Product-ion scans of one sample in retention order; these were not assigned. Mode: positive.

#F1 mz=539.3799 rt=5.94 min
537.330 13
537.153 13
516.513 13
507.507 12
342.114 12
326.167 42
325.161 87
323.151 10
251.143 12
200.061 13
199.059 100
147.052 12
136.006 13
125.096 11

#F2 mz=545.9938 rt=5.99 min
543.974 44
485.273 11
432.968 12
403.913 34
401.918 15
384.113 11
375.914 12
351.191 11
189.976 43
170.958 11
152.001 17
144.066 21
143.063 100
112.021 22

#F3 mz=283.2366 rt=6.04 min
253.070 73
231.101 100
222.014 71
217.923 70
197.136 89
193.158 70
192.981 79
182.109 70
173.132 86
171.111 73
165.091 73
151.120 84
151.073 75
122.028 73

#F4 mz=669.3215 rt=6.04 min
578.249 65
577.240 100
563.221 55
562.282 31
562.213 70
550.263 42
531.238 37
405.282 36
401.174 32
375.210 32
351.187 33
290.189 35
257.043 32
209.081 34

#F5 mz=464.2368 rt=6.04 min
462.236 73
419.800 61
398.242 76
397.682 80
387.215 69
369.110 58
365.178 61
333.715 80
323.219 100
308.986 68
300.017 79
226.115 82
196.115 85
121.106 94

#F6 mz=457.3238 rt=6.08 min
455.280 100
442.389 44
442.275 44
396.164 53
374.090 46
338.264 42
331.269 49
289.109 55
209.156 44
189.101 42
171.004 43
167.010 42
163.119 52
158.977 47

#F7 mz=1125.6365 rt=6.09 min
870.469 4
696.138 4
693.272 12
692.277 28
691.273 100
690.291 4
646.225 6
645.239 6
464.215 5
458.305 4
457.302 23
455.119 4
365.206 5
165.133 5

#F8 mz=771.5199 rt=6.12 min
736.377 60
687.413 64
491.321 51
457.294 100
335.153 64
308.068 51
275.158 48
273.194 51
241.091 54
230.077 52
201.096 54
175.956 55
175.146 48
175.128 49

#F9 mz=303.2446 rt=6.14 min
301.218 20
301.141 100
285.223 5
261.058 4
246.088 3
239.135 5
219.135 3
217.166 4
183.182 3
159.133 4
153.091 3
145.099 5
133.049 4
99.080 3

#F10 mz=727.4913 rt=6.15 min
665.291 100
592.337 64
580.147 58
508.706 62
439.280 89
438.242 61
376.256 64
367.171 65
307.230 70
299.177 72
296.080 55
257.143 95
162.964 55
159.115 76

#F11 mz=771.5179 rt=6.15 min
685.374 48
634.346 41
483.317 35
447.063 38
417.228 36
383.221 53
381.093 36
375.182 36
372.218 41
368.296 35
357.177 100
245.150 44
213.045 41
101.001 35

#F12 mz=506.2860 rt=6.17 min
504.324 73
461.327 100
382.173 73
359.191 65
355.231 65
303.159 71
299.211 91
263.141 72
245.152 66
238.143 63
215.176 61
195.119 65
164.109 72
105.954 76

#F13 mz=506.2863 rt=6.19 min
470.281 97
433.741 64
398.127 62
385.234 61
352.001 68
322.108 66
320.150 64
311.226 52
301.137 82
284.129 53
256.297 53
251.048 58
241.165 56
170.031 100

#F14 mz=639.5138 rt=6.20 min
569.367 33
361.238 27
360.220 37
359.220 100
353.264 20
351.255 23
341.210 52
329.200 17
301.139 96
275.151 20
257.141 18
239.129 24
203.153 18
191.067 95

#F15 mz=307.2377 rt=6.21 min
305.237 10
305.158 39
289.237 20
259.172 10
250.131 9
246.150 10
235.128 12
231.215 10
229.205 16
228.206 22
227.199 100
227.080 9
173.137 9
129.073 9

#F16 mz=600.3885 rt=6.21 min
597.382 7
527.233 5
401.218 5
375.187 13
374.192 16
360.266 5
327.178 8
325.179 20
319.222 10
313.226 9
312.223 18
311.264 5
311.219 100
301.141 18

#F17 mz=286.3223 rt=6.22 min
284.333 31
273.134 8
263.124 8
239.236 10
227.199 100
185.167 9
183.175 17
173.105 8
151.110 8
149.135 9
135.113 9
119.091 8
109.100 18
95.091 16

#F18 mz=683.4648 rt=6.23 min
654.279 85
533.171 63
529.707 66
510.722 63
444.264 85
435.250 90
430.250 66
419.226 81
399.186 71
394.272 66
331.185 67
311.221 74
219.111 69
167.084 100

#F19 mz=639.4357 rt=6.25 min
579.255 11
566.205 9
521.277 10
361.229 12
360.208 10
338.205 10
333.227 10
332.222 29
331.224 100
308.158 10
296.179 10
287.138 13
161.059 9
150.033 12

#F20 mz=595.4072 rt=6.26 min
549.259 47
537.315 67
533.125 52
530.826 52
509.279 100
382.776 57
339.142 47
273.055 75
235.136 68
215.091 54
196.132 57
170.089 49
151.078 70
117.067 82

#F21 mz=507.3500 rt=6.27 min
505.332 64
488.321 100
467.797 64
427.365 70
381.205 76
365.148 70
359.104 76
356.255 71
268.872 70
244.093 69
235.084 73
233.190 77
190.944 79
133.072 67

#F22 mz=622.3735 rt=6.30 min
619.432 26
619.353 25
559.200 26
498.223 37
356.168 30
355.162 100
354.181 26
319.659 24
291.174 29
266.116 32
264.116 26
244.129 24
201.861 25
191.145 26

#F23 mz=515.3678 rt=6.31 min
513.318 10
512.779 8
434.134 10
390.248 9
389.253 74
388.952 8
388.247 100
355.234 9
331.227 8
327.210 8
282.043 8
277.191 14
276.191 21
249.892 8

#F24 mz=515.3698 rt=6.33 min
513.370 2
513.318 3
512.319 3
390.243 3
389.248 32
388.246 100
277.195 7
276.191 11
274.140 3
271.952 3
267.181 4
260.128 4

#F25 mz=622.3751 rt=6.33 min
528.590 19
498.218 20
441.191 31
356.166 45
355.161 100
291.176 24
290.173 57
273.151 20
273.123 26
266.113 22
265.118 29
264.103 33
245.155 18
134.096 26

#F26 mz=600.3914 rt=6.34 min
598.388 4
598.323 4
597.300 5
511.324 6
399.398 3
358.243 8
357.239 22
333.169 3
331.224 4
245.137 23
244.133 100
222.185 5
134.096 10
132.078 5

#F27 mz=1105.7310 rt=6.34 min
1047.890 3
625.357 4
624.349 11
623.349 31
622.470 2
622.347 100
622.276 2
600.398 2
507.324 25
506.323 67
448.106 2
431.241 2
375.194 2
226.948 4

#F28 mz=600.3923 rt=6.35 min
597.309 3
512.315 3
511.318 4
358.240 10
357.239 28
331.220 3
268.190 4
262.143 5
246.143 3
245.136 18
244.133 100
222.183 6
216.149 4
134.095 14

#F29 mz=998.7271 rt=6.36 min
516.347 6
515.344 17
508.328 5
507.326 34
506.324 100
493.362 8
381.312 2

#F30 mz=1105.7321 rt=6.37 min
723.288 10
691.422 9
645.969 9
623.348 51
622.345 100
600.369 12
516.354 11
508.331 17
507.323 30
506.321 62
493.368 9
463.288 11
385.169 10
354.896 10

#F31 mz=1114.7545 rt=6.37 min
642.297 2
625.351 3
624.348 17
623.407 5
623.350 52
622.346 100
600.364 4
516.344 6
515.348 9
344.022 2
341.219 2

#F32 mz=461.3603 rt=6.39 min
445.357 73
418.209 76
411.477 90
397.910 76
337.167 76
322.170 73
270.142 73
250.176 85
194.124 88
188.102 87
186.098 79
167.148 100
156.079 73
127.035 82

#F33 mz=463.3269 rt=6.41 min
414.178 50
397.129 56
396.292 54
377.187 100
372.255 60
365.196 60
331.221 54
320.145 53
217.135 66
215.064 52
209.140 56
183.121 50
183.043 56
178.096 48

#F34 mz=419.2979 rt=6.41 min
417.289 75
411.263 75
331.227 77
329.076 80
297.202 73
293.178 77
239.131 73
193.077 90
189.160 82
166.084 73
157.097 73
149.025 88
135.083 100
123.040 97

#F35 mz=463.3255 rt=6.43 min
395.180 62
377.184 65
338.166 55
331.238 52
328.217 62
320.936 62
307.157 100
306.144 66
287.148 60
283.119 54
257.115 65
194.129 71
171.079 68
147.088 54

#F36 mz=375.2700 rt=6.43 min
332.226 94
331.225 53
307.163 56
295.168 64
289.147 100
284.728 33
274.181 30
258.188 40
241.207 30
171.037 30
153.021 33
152.077 34
140.085 37
123.093 33

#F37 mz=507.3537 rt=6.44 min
505.338 51
488.309 41
381.179 39
375.254 50
336.956 40
331.224 100
328.217 40
295.161 40
277.176 48
261.042 40
203.069 46
176.105 39
139.071 42
97.065 51

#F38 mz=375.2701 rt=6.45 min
373.292 52
373.179 37
332.228 100
331.225 73
307.158 37
301.147 34
297.185 37
295.163 77
289.147 70
274.179 43
249.117 36
149.141 34
131.083 36
112.050 36

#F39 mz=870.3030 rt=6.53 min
566.010 28
565.022 23
564.017 62
563.025 39
562.021 86
561.022 29
560.020 74
528.033 23
526.037 29
524.046 22
332.226 23
331.225 100
291.069 20
140.053 19

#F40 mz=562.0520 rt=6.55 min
560.027 100
526.039 13
524.050 20
491.070 15
468.083 12
331.038 22
329.044 32
327.040 27
293.064 32
292.074 17
291.066 31
255.090 19
168.088 16
140.052 66

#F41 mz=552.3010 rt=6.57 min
494.246 40
493.255 37
492.251 77
352.164 47
342.197 54
324.184 59
319.207 44
318.203 100
283.161 45
270.317 43
265.150 48
251.118 34
209.027 34
178.119 35

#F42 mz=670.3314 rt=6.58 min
652.281 21
580.264 23
578.244 23
577.242 100
563.221 23
562.223 23
561.248 17
550.253 21
549.244 34
535.228 15
475.201 17
360.285 15
332.227 21
331.218 17

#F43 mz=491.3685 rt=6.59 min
489.255 4
461.336 4
373.273 4
302.175 7
301.169 37
285.164 5
284.161 26
283.157 100
278.214 4
267.221 4
266.148 10
265.147 53
209.188 6
119.025 4

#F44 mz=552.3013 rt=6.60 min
494.271 21
494.239 27
493.255 41
492.247 46
381.171 27
352.163 30
346.200 44
342.190 24
324.183 48
318.203 100
315.176 20
301.161 22
281.121 20
265.148 31

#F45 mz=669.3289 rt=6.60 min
653.284 21
652.291 19
651.273 30
623.290 12
587.223 16
578.243 44
577.243 100
562.216 20
549.260 13
548.236 15
535.238 12
521.255 13
331.222 27
235.787 12

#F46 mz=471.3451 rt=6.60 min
469.387 28
421.267 40
407.244 29
328.223 37
301.168 72
284.162 32
283.156 100
266.171 29
265.146 95
206.063 25
167.144 37
140.067 32
138.054 25
135.117 52

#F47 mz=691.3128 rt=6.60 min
676.253 74
674.262 56
673.271 74
656.262 44
648.264 49
647.249 47
618.248 49
617.232 100
601.234 48
599.222 49
394.237 49
385.233 54
382.274 71
331.224 53

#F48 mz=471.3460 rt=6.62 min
469.300 25
443.313 24
341.672 24
328.225 50
301.171 79
292.241 22
284.176 27
283.160 92
265.146 100
234.160 29
225.154 29
167.144 23
153.126 24
111.081 35

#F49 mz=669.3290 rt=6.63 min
652.283 52
651.276 65
579.256 36
578.247 91
577.241 100
562.215 44
560.243 55
551.248 37
549.248 42
518.223 38
490.230 33
489.224 48
353.267 51
331.219 51

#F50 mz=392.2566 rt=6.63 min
390.274 58
389.245 47
354.125 51
334.148 57
331.227 100
326.229 47
323.241 51
283.154 53
271.172 50
265.143 89
218.118 57
162.203 44
149.025 73
139.992 46

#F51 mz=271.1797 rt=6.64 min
253.153 53
239.290 56
230.108 51
213.109 65
209.189 92
192.181 100
191.176 99
172.154 52
171.138 90
158.961 53
156.075 55
135.006 50
122.110 52
95.084 53

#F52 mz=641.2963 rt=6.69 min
639.406 20
639.279 9
623.252 20
591.224 15
564.229 15
563.226 30
561.247 11
505.217 8
503.207 8
491.207 7
332.227 43
331.223 100
297.249 7
193.045 8

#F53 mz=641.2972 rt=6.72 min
639.403 26
638.318 14
624.248 21
623.246 42
591.211 28
564.234 42
563.226 90
517.181 15
506.265 16
504.170 16
503.211 28
495.199 16
332.225 17
331.224 100

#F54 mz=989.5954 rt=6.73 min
510.265 3
509.265 10
508.263 39
507.267 33
506.264 100
471.291 6
470.288 15

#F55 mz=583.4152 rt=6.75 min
564.250 24
537.113 23
328.184 32
327.178 100
309.133 28
268.149 23
264.932 25
254.037 25
219.170 25
208.007 23
204.039 22
200.060 23
199.058 92
109.101 23

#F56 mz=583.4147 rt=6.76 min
540.371 8
540.270 8
535.875 8
489.384 8
487.154 7
455.255 14
369.117 8
332.193 8
328.184 13
327.177 86
280.208 15
202.071 8
199.056 100
148.088 8

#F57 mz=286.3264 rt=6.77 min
284.327 72
284.298 98
284.257 68
283.150 83
253.206 100
240.918 80
229.121 63
206.079 77
201.071 63
173.101 78
171.039 97
159.143 68
97.966 78
95.084 73

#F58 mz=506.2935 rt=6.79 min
471.292 96
470.287 91
421.212 36
397.302 41
378.121 42
350.185 35
291.197 72
233.185 41
207.132 42
207.100 49
165.091 42
155.107 51
145.121 100
113.060 39

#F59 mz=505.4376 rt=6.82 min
503.349 21
470.288 37
468.282 18
467.258 20
466.862 16
434.307 18
304.133 16
217.190 17
210.915 16
210.136 19
207.101 22
146.123 30
145.122 100
105.079 17

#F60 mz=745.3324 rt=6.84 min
743.796 32
728.283 37
727.279 35
697.258 29
681.239 58
670.237 37
667.262 34
655.241 35
654.250 39
653.240 100
573.240 65
537.257 37
531.248 45
520.217 32

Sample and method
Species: Cyanobacteria
Mass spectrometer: maXis
Preparation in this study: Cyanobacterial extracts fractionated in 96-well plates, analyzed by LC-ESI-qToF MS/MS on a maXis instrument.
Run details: method: LC-ESI-qToF MS/MS, maXis
Title: Cyanobacteria
Accession: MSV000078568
